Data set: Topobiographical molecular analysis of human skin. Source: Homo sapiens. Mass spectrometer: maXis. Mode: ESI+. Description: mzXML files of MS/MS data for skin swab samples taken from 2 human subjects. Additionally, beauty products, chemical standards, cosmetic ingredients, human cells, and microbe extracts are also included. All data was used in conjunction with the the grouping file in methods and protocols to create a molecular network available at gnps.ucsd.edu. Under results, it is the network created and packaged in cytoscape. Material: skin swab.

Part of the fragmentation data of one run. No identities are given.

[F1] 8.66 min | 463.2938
129.052	3
133.084	5
175.016	3
177.021	3
177.111	5
195.121	20
196.994	4
253.293	3
254.289	2
297.314	3
323.135	4
324.138	3
337.153	7
341.349	2
353.296	3
447.401	53
448.407	18
449.406	4
461.337	2
463.292	100

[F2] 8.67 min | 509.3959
98.984	25
105.031	27
111.042	14
129.053	12
131.106	32
132.108	12
141.162	12
177.089	100
178.095	25
229.081	16
239.137	20
243.095	17
297.241	15
369.238	66
369.300	18
370.242	23
383.253	23
491.338	10
491.423	21
493.442	10
507.365	16
509.392	80

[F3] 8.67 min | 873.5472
129.057	4
175.013	4
201.110	5
273.169	6
375.122	4
379.206	4
421.329	5
422.333	5
423.197	19
424.198	5
461.220	4
495.256	24
496.258	14
497.259	3
513.268	25
514.265	5
533.381	5
593.219	4
593.237	5
733.383	7
734.384	4
873.547	100

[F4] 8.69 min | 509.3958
98.982	16
105.032	12
131.106	36
141.162	7
145.120	14
175.112	9
177.090	61
207.102	8
209.115	16
229.081	16
239.142	31
243.097	35
313.312	9
369.238	61
370.245	20
370.304	6
379.293	14
383.250	19
465.294	8
493.391	6
507.369	7
509.394	100

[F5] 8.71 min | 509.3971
98.982	30
131.105	28
141.163	19
145.121	12
155.146	5
193.118	7
209.114	9
219.962	6
229.079	10
239.138	16
240.153	5
243.095	18
244.095	5
263.234	6
369.238	39
370.240	16
371.246	6
379.298	10
380.297	10
383.253	23
507.363	6
509.394	100

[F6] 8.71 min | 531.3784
95.082	3
99.040	3
109.101	3
129.088	3
141.163	5
167.103	3
171.099	5
171.158	4
182.122	3
185.113	4
251.067	3
265.076	4
306.103	3
333.139	3
391.221	8
405.237	3
493.386	9
494.389	7
495.396	6
516.496	3
529.365	4
531.376	100

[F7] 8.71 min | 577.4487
115.111	6
117.090	6
141.113	10
173.151	14
175.131	6
231.191	12
243.178	6
269.716	8
272.196	7
289.233	6
444.838	7
465.309	6
558.482	6
563.409	6
568.937	29
569.433	32
569.932	6
571.406	13
571.915	12
572.413	6
574.408	6
577.444	100

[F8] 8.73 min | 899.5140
105.033	6
111.041	5
175.013	4
177.090	11
178.094	3
181.112	3
255.159	4
283.263	4
377.198	4
441.313	3
463.294	7
523.328	3
545.239	13
546.229	3
577.378	4
599.288	4
895.557	6
896.556	7
897.561	4
897.669	4
897.756	5
899.510	100

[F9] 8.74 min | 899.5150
105.033	4
175.014	8
177.089	19
178.097	4
201.110	4
283.258	5
345.130	3
355.284	3
441.312	4
463.290	8
523.325	5
545.233	4
577.367	5
599.277	4
724.427	4
745.342	5
777.470	5
778.477	4
895.560	4
896.566	6
897.585	3
899.511	100

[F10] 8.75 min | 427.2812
96.087	5
116.068	7
117.071	4
120.080	5
125.092	5
127.070	4
142.971	5
150.084	5
193.201	6
217.199	7
285.159	6
286.154	5
300.184	5
307.193	5
367.159	6
373.375	5
385.283	6
407.371	9
423.877	5
425.280	10
425.343	16
427.279	100

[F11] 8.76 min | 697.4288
105.032	12
177.089	12
178.093	4
202.111	5
207.061	4
225.042	4
240.174	4
258.073	4
290.133	4
309.281	5
311.292	6
347.272	5
353.300	6
354.302	5
378.197	5
386.309	5
399.236	6
692.518	4
694.459	5
695.480	5
695.553	7
697.425	100

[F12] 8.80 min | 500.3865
175.014	100
176.018	6
177.092	5
193.026	8
197.118	7
315.170	25
455.327	16
456.325	7
463.288	6

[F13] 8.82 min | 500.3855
175.015	100
176.019	7
193.024	5
315.170	25
316.171	7
455.326	13
463.293	5

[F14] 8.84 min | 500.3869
175.014	100
176.017	12
315.170	36
316.173	5
455.327	26

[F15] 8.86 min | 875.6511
175.014	4
337.151	6
419.310	5
421.326	100
422.330	28
423.332	6
455.324	5
477.309	29
478.309	8
875.653	4

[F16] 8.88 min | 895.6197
175.016	12
196.991	5
299.175	31
300.179	10
337.155	5
439.330	18
440.334	6
441.296	100
442.298	26
443.302	5
455.327	10
456.326	5
477.308	40
478.311	16
479.307	6
895.608	8

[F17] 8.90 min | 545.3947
120.971	3
153.093	3
166.090	2
175.013	3
175.129	3
178.097	3
185.114	12
186.121	3
233.944	3
247.069	3
265.079	15
265.115	3
266.085	4
328.814	3
455.332	4
477.307	4
478.313	2
479.290	2
479.347	3
510.436	2
527.428	2
545.393	100

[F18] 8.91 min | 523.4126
125.000	5
145.121	28
187.034	6
243.098	83
244.102	8
383.254	100
384.257	26
385.260	6
479.315	6
521.212	12
523.410	87

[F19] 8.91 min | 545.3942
135.079	2
141.113	1
145.119	1
155.112	2
175.014	2
185.113	15
186.118	5
219.122	1
247.067	3
248.947	1
265.081	7
315.183	2
405.236	6
442.301	2
471.415	2
478.316	2
479.299	2
524.515	2
543.136	2
543.224	2
543.376	2
545.392	100

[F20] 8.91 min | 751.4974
101.059	5
175.012	3
253.072	4
273.167	4
311.294	5
312.296	8
337.103	7
365.132	3
401.216	6
402.215	7
404.222	3
411.368	3
474.275	4
495.255	3
495.328	6
512.396	3
731.512	5
743.081	3
748.070	4
748.537	4
749.526	5
751.495	100

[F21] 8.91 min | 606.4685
115.110	12
117.089	6
173.153	18
174.154	4
225.079	5
231.193	7
233.166	4
269.725	4
311.208	5
347.275	5
493.273	7
494.271	4
495.288	4
496.293	5
597.954	31
598.455	16
598.961	21
600.431	12
600.930	5
601.433	4
604.469	5
606.469	100

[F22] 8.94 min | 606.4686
115.110	5
117.087	7
173.153	15
207.062	5
225.074	24
226.078	6
269.721	7
295.196	4
298.741	4
321.128	4
433.251	9
493.272	11
495.286	4
545.382	6
546.385	5
597.951	21
598.454	21
598.956	9
600.429	5
600.943	7
603.400	6
606.466	100

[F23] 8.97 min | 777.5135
173.153	5
231.194	4
233.178	3
269.717	7
272.204	3
273.164	3
283.262	3
293.212	3
337.308	3
338.307	3
402.218	4
441.212	6
442.215	3
463.362	3
495.258	3
538.420	3
757.548	3
772.585	3
774.521	4
775.509	3
775.558	4
777.511	100

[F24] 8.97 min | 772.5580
111.044	15
115.111	19
129.052	20
137.094	15
201.113	26
273.168	72
274.167	17
323.185	12
337.308	100
338.312	26
401.214	56
402.220	29
473.270	19
474.275	13
537.412	20
665.456	13
737.517	27
755.528	34
756.529	26
769.530	12
770.555	15
772.559	27

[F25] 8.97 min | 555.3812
100.087	7
105.032	28
123.045	6
177.090	100
178.093	11
179.095	4

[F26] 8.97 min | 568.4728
98.982	6
116.083	5
119.084	5
145.120	9
157.081	7
177.090	5
195.101	5
207.176	5
239.144	5
243.097	7
244.109	5
272.045	7
293.167	6
383.251	37
383.329	6
411.359	8
429.226	5
523.411	100
524.410	29
525.411	10
534.470	5
566.437	7

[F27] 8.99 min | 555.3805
105.032	21
123.044	8
177.090	100
178.094	16
179.098	8

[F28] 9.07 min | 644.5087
135.078	17
163.074	29
164.072	10
173.152	11
181.050	11
181.087	8
207.069	16
209.083	11
235.062	21
253.069	66
254.074	16
271.081	36
283.261	11
295.191	10
383.207	33
384.208	19
495.330	9
496.338	12
599.437	11
640.939	20
642.424	11
644.507	100

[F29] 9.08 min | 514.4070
105.031	9
109.064	26
135.043	6
153.053	15
175.014	99
176.018	10
177.089	40
181.048	52
182.051	10
193.024	6
199.058	74
200.060	12
255.121	100
256.124	22
311.183	16
315.172	32
316.174	7
329.187	21
367.245	13
469.342	27
470.347	11
477.306	6

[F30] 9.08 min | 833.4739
311.294	5
365.135	100
366.137	28
367.140	6

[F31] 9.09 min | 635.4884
115.110	9
117.089	6
141.114	5
173.152	9
214.157	3
231.193	6
232.192	3
233.175	3
241.197	3
251.184	3
283.263	4
298.740	3
301.209	3
359.259	3
626.974	27
627.478	19
627.979	7
629.460	9
629.951	3
632.575	3
633.435	9
635.484	100

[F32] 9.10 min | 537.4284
113.093	7
123.083	9
145.122	13
146.076	7
152.088	8
175.015	11
243.097	74
265.177	7
279.268	7
290.810	8
383.255	47
384.252	18
385.267	10
397.274	44
398.274	10
399.278	7
493.333	18
503.431	9
534.442	7
535.332	10
535.395	10
537.425	100

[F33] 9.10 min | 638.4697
115.110	9
117.089	8
118.094	5
173.152	17
231.193	6
233.178	10
243.173	6
253.070	6
272.197	6
298.736	9
330.241	6
349.255	6
596.479	6
626.976	15
627.472	19
627.974	10
635.453	95
635.484	94
635.990	60
636.453	49
636.484	56
638.466	100

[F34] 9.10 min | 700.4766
105.067	10
115.111	10
147.079	6
201.125	8
201.177	7
214.152	6
228.135	11
243.178	6
246.145	12
274.145	6
302.134	8
303.144	8
309.279	17
310.275	8
360.133	9
411.368	6
416.204	8
496.412	7
528.333	7
697.569	10
698.557	6
700.477	100

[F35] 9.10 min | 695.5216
173.057	14
201.125	32
228.138	46
229.130	14
246.147	42
247.131	18
256.134	35
274.140	21
320.146	90
321.150	21
338.153	18
376.208	49
377.208	37
378.328	13
379.243	16
394.221	24
506.347	100
507.349	27
562.410	13
618.472	18
619.473	17
678.505	14

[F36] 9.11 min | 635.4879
115.110	4
117.090	4
173.152	8
211.093	5
231.193	5
233.176	2
269.718	4
283.264	6
284.265	2
298.740	4
301.217	3
311.216	3
509.319	2
617.457	3
626.975	10
627.480	16
627.982	5
628.480	3
629.453	5
629.948	3
633.437	9
635.485	100

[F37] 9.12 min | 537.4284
98.983	11
124.997	5
141.160	5
145.120	32
179.117	5
187.035	8
215.182	5
243.098	54
244.068	5
244.100	15
249.184	6
251.120	5
383.255	43
384.262	20
385.262	6
397.271	41
398.266	7
493.324	6
521.119	5
523.409	6
535.396	8
537.424	100

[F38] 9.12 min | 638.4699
115.111	9
117.090	14
173.151	14
175.131	7
214.156	4
233.177	9
269.719	5
298.742	7
348.279	4
509.304	5
626.976	22
627.477	19
627.974	13
629.440	13
629.965	8
634.387	5
635.457	75
635.482	85
635.990	92
636.456	43
636.481	50
638.468	100

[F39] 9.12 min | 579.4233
95.080	4
105.037	4
130.057	4
145.099	4
183.099	4
199.123	4
228.166	5
241.111	3
243.110	4
259.170	3
261.123	4
283.242	3
313.301	4
324.176	4
339.332	5
341.324	4
387.259	4
537.427	18
538.426	4
559.454	4
577.363	27
579.421	100

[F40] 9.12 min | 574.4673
97.101	5
105.034	9
177.090	5
178.086	5
199.171	5
201.115	16
209.098	5
211.130	5
273.171	16
274.168	5
339.325	100
340.327	33
341.328	9
357.332	7
421.360	7
491.325	7
535.386	6
539.427	11
557.442	9
571.403	12
571.456	5
572.398	17

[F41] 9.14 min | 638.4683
115.110	8
117.088	10
173.152	13
174.154	4
211.099	5
231.193	4
233.169	4
243.173	5
253.067	6
269.719	4
289.232	5
298.734	4
626.973	15
627.477	11
627.976	5
629.444	8
629.948	8
630.462	5
635.449	80
635.989	47
636.451	67
638.467	100

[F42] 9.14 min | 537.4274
98.983	10
101.059	5
109.101	5
145.120	32
163.115	5
177.126	7
178.094	5
181.121	7
221.151	15
232.154	5
239.165	18
243.099	60
244.098	5
383.253	51
384.257	14
385.251	6
397.270	49
398.271	14
493.324	5
533.978	5
535.435	9
537.424	100

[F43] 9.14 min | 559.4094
95.088	3
105.071	3
119.084	3
141.116	3
161.094	4
177.088	11
178.097	6
185.111	8
227.128	5
229.189	4
233.066	4
259.163	3
265.080	11
302.180	6
310.303	4
365.120	4
405.240	4
415.256	4
521.417	5
539.428	5
557.411	13
559.407	100

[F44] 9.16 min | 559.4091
107.085	4
133.088	4
146.981	5
177.088	6
178.086	6
179.093	4
185.110	20
186.121	4
191.103	6
218.117	4
227.127	4
228.141	4
265.080	11
266.100	4
419.253	5
521.423	6
522.423	15
539.425	6
540.429	5
543.447	4
557.424	5
559.406	100

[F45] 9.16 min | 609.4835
105.071	17
121.061	14
133.065	17
141.112	32
150.089	16
159.109	16
175.109	16
177.092	17
177.126	23
202.120	34
204.137	22
276.121	70
277.125	13
277.215	17
294.132	75
295.135	15
341.268	26
350.193	100
351.194	49
406.252	29
577.435	19
607.432	37

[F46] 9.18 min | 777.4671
105.033	7
175.011	7
177.088	14
178.094	8
327.117	5
345.131	7
365.139	6
377.194	10
378.198	8
394.804	5
399.173	8
400.179	6
417.188	18
418.197	9
497.155	16
498.156	5
757.486	6
774.543	8
775.463	6
775.552	12
775.673	5
777.466	100

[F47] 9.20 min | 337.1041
98.983	4
135.118	3
167.035	3
317.325	3
335.214	3
337.103	100

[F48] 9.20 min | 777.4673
98.982	4
105.033	9
106.035	5
111.042	5
123.042	4
173.156	4
175.011	9
177.089	6
178.093	5
327.121	4
377.193	8
378.201	7
399.177	8
417.186	24
418.186	7
465.335	4
497.159	7
498.158	5
637.308	4
757.492	5
775.576	5
777.467	100

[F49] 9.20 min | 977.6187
147.113	10
149.090	13
201.115	9
269.197	11
303.109	9
312.833	12
337.316	11
413.233	11
441.209	11
466.382	9
559.395	15
620.282	9
632.502	9
641.315	21
653.398	9
685.453	9
821.505	9
835.081	11
973.228	13
973.650	9
973.798	10
977.621	100

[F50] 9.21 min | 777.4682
105.033	7
111.043	5
175.012	7
177.089	22
185.137	3
193.020	3
201.109	4
375.108	3
377.195	6
378.200	7
399.178	14
400.182	6
417.187	37
418.192	9
497.153	9
498.153	5
637.314	5
638.314	4
774.549	3
774.676	3
775.563	3
777.464	100

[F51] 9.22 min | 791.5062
159.111	7
177.095	5
209.118	9
277.208	6
281.128	6
306.201	6
309.277	7
311.923	6
365.133	94
366.139	15
367.130	8
449.358	100
450.364	37
451.360	8
473.282	10
477.291	8
484.345	6
647.440	7
701.447	6
773.397	10
787.495	7
787.552	6

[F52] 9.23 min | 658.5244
133.101	8
194.050	8
200.115	8
209.156	8
237.188	8
255.207	8
309.215	9
309.277	27
341.269	21
371.274	9
377.323	8
388.215	9
401.225	12
411.355	25
412.360	12
461.881	8
521.406	8
641.559	9
647.974	8
655.503	9
656.494	13
658.524	100

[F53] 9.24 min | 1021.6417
125.092	3
198.143	3
345.112	3
401.216	3
413.238	3
495.290	4
549.339	4
569.269	3
626.362	3
635.451	3
696.396	8
703.439	3
749.445	6
895.502	5
896.512	5
896.639	3
988.706	3
1017.707	6
1018.505	7
1018.705	6
1019.817	3
1021.644	100

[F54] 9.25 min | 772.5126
105.032	19
111.043	9
123.042	8
177.089	38
178.096	8
201.116	5
337.101	4
377.194	100
378.198	20
379.199	6
399.176	6
417.188	10
497.153	5
615.337	6
755.485	40
756.489	22
757.488	6
758.492	8
769.613	5

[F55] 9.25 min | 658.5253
125.092	13
163.109	8
233.180	9
267.081	7
283.259	8
283.286	7
285.102	12
309.279	16
311.284	7
342.266	7
365.137	8
397.364	9
401.229	31
402.232	7
411.358	28
613.455	7
623.484	10
641.486	7
655.450	7
656.001	13
656.494	9
658.522	100

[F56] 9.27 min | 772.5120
105.032	27
111.042	17
123.041	5
129.055	6
175.013	5
177.090	63
183.106	5
201.109	5
377.195	100
378.198	31
379.204	7
399.177	9
417.187	22
421.237	5
497.153	5
615.319	8
637.299	6
755.483	51
756.485	33
757.476	5
769.573	5
770.634	7

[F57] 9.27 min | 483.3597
85.046	7
95.047	6
133.083	6
141.161	10
157.002	6
169.120	15
175.014	100
176.015	6
177.018	7
193.027	18
195.134	6
200.143	8
283.175	8
286.117	6
299.937	8
300.160	6
315.171	18
329.183	7
357.278	9
465.371	6
481.257	8
483.358	12

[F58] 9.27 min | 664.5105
115.112	10
117.092	12
119.087	9
171.122	6
173.151	11
177.092	6
192.108	6
217.158	6
233.169	8
236.173	7
298.743	6
356.790	12
365.131	7
439.204	7
635.646	6
655.998	22
656.501	14
656.998	9
661.464	7
661.520	6
662.529	10
664.509	100

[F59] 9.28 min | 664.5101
115.110	6
117.090	5
173.151	10
231.194	4
269.717	8
298.740	5
337.100	4
365.132	6
409.270	4
552.342	3
655.998	20
656.497	8
656.995	5
657.513	4
658.487	5
658.974	6
661.466	5
661.541	4
661.611	4
662.438	3
662.501	8
664.509	100

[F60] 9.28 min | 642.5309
124.120	12
139.110	11
277.214	35
279.192	12
285.092	10
295.228	29
313.271	100
314.272	22
351.250	17
353.265	10
369.261	25
370.269	14
451.367	13
477.393	13
497.388	16
507.402	10
590.496	9
607.486	33
608.490	19
625.499	13
639.455	30
642.524	17

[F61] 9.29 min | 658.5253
133.101	10
141.112	14
173.153	33
174.144	9
175.135	11
214.159	9
233.172	20
267.078	12
283.260	17
289.238	13
309.276	19
341.271	20
401.226	47
402.229	10
403.241	12
411.360	42
412.364	12
613.463	12
655.515	18
656.494	19
656.538	11
658.528	100

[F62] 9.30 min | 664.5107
115.112	7
117.090	7
118.096	3
173.150	13
175.131	5
231.194	7
298.742	5
365.137	3
552.352	3
655.998	17
656.495	10
656.997	5
657.505	2
658.007	3
658.153	3
658.474	4
658.976	3
661.480	4
661.525	4
662.467	4
662.914	3
664.510	100

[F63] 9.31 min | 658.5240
111.050	7
115.111	9
173.152	24
175.129	12
177.090	9
185.130	13
214.152	11
231.195	13
232.195	9
243.176	7
307.241	7
309.276	19
310.277	10
337.187	9
341.267	7
401.232	31
423.346	7
574.396	15
614.467	12
656.430	9
656.498	10
658.523	100
